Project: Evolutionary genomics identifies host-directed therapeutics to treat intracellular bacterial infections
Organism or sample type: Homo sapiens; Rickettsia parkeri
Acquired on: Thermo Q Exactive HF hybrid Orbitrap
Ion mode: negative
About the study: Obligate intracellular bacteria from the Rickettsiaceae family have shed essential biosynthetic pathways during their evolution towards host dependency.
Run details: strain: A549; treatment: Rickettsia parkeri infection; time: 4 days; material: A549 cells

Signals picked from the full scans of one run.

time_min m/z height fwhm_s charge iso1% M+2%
7.02 1480.111 2.3e5 3 1 82 63
7.02 894.661 2.0e5 6 - - -
7.02 1484.142 1.8e5 4 1 93 63
7.03 1458.127 8.3e5 4 1 95 51
7.03 860.666 4.4e5 3 - - -
7.03 791.557 3.4e5 4 1 34 -
7.03 671.559 2.8e5 4 1 46 -
7.03 1529.210 2.8e5 5 1 71 26
7.03 508.350 2.1e5 12 - - -
7.03 367.244 2.0e5 7 - - -
7.04 1526.155 2.0e5 3 1 102 -
7.05 913.614 4.0e5 4 1 45 -
7.06 1541.236 1.6e6 4 1 107 62
7.06 766.577 1.4e6 6 1 61 -
7.06 759.575 7.0e5 9 1 27 -
7.06 1055.734 6.6e5 6 - - -
7.06 886.701 4.1e5 4 - - -
7.06 841.646 3.5e5 5 - - -
7.06 1060.837 3.4e5 5 - - -
7.06 662.502 2.4e5 4 - - -
7.06 764.399 2.3e5 4 - - -
7.07 804.592 1.2e6 5 1 50 19
7.07 1030.741 3.2e5 6 - - -
7.08 645.511 1.2e6 4 1 43 16
7.08 727.553 7.0e5 5 - - -
7.08 713.537 6.4e5 4 1 42 -
7.08 702.605 3.0e5 7 - - -
7.08 688.589 2.6e5 5 - - -
7.08 847.649 2.5e5 7 - - -
7.08 1592.255 1.9e5 6 - - -
7.08 1057.740 1.8e5 6 - - -
7.08 808.588 1.8e5 4 - - -
7.08 843.661 1.8e5 5 - - -
7.08 659.526 1.6e6 4 1 62 22
7.08 642.511 3.0e5 4 1 50 -
7.08 875.706 2.0e5 6 - - -
7.09 953.696 7.1e5 8 - - -
7.09 710.538 2.7e5 4 1 53 -
7.10 784.587 4.5e5 12 - - -
7.10 1056.737 4.4e5 6 - - -
7.11 690.605 2.5e5 5 1 63 -
7.11 1031.743 2.2e5 6 - - -
7.11 663.521 1.5e6 5 1 40 -
7.11 671.526 4.7e5 4 - - -
7.11 954.699 4.0e5 8 - - -
7.11 668.526 1.9e5 4 - - -
7.12 939.680 8.0e5 7 - - -
7.12 828.661 7.0e5 6 - - -
7.12 676.589 2.0e5 5 - - -
7.13 685.542 6.6e5 6 - - -
7.13 660.594 5.7e5 4 1 39 -
7.13 840.415 2.7e5 4 - - -
7.13 695.604 2.6e5 5 - - -
7.13 1569.259 2.1e5 5 - - -
7.14 702.381 9.7e5 5 1 32 -
7.14 720.616 7.4e5 5 1 68 19
7.14 706.600 4.9e5 5 1 43 -
7.14 449.436 3.5e5 5 - - -
7.14 680.584 3.3e5 5 1 50 -
7.14 672.530 2.1e5 4 - - -
7.14 838.436 1.8e5 4 - - -
7.14 848.643 9.0e5 6 1 64 21
7.14 771.632 6.6e5 6 1 55 -
7.14 301.790 5.6e5 3 - - -
7.14 824.420 2.0e5 5 - - -
7.15 1567.251 3.4e5 6 1 107 -
7.15 834.670 3.2e5 4 - - -
7.15 748.571 2.0e5 4 - - -
7.16 694.601 5.8e5 5 - - -
7.16 829.665 5.0e5 5 - - -
7.16 634.578 4.2e5 6 1 49 -
7.16 887.694 3.6e5 3 - - -
7.16 854.431 2.8e5 4 1 37 -
7.16 785.591 2.6e5 11 - - -
7.16 530.513 2.0e5 4 - - -
7.16 776.419 8.2e5 4 1 49 10
7.16 762.403 8.1e5 5 1 43 -
7.16 914.668 3.1e5 4 - - -
7.16 529.245 2.9e5 6 - - -
7.16 774.589 2.3e5 5 - - -
7.17 731.576 1.6e6 12 1 28 6
7.17 779.394 2.5e5 4 1 66 -
7.18 697.575 8.0e5 3 1 51 -
7.18 886.696 5.1e5 5 - - -
7.18 670.556 3.3e5 3 1 49 -
7.18 740.642 2.7e5 4 - - -
7.18 830.631 2.1e5 3 - - -
7.18 888.697 2.0e5 5 - - -
7.19 883.697 1.1e6 6 - - -
7.19 882.660 4.5e5 6 - - -
7.19 942.640 2.8e5 5 1 46 -
7.19 716.560 2.5e5 6 - - -
7.19 898.657 8.7e5 8 1 60 -
7.19 868.644 2.8e5 4 1 50 -
7.19 912.638 2.5e5 3 - - -
7.19 836.580 2.2e5 4 1 57 -
7.20 743.616 5.4e5 5 1 46 -
7.20 1554.229 2.7e5 5 1 98 88
7.21 627.522 6.3e5 5 1 51 -
7.21 938.658 2.3e5 5 - - -
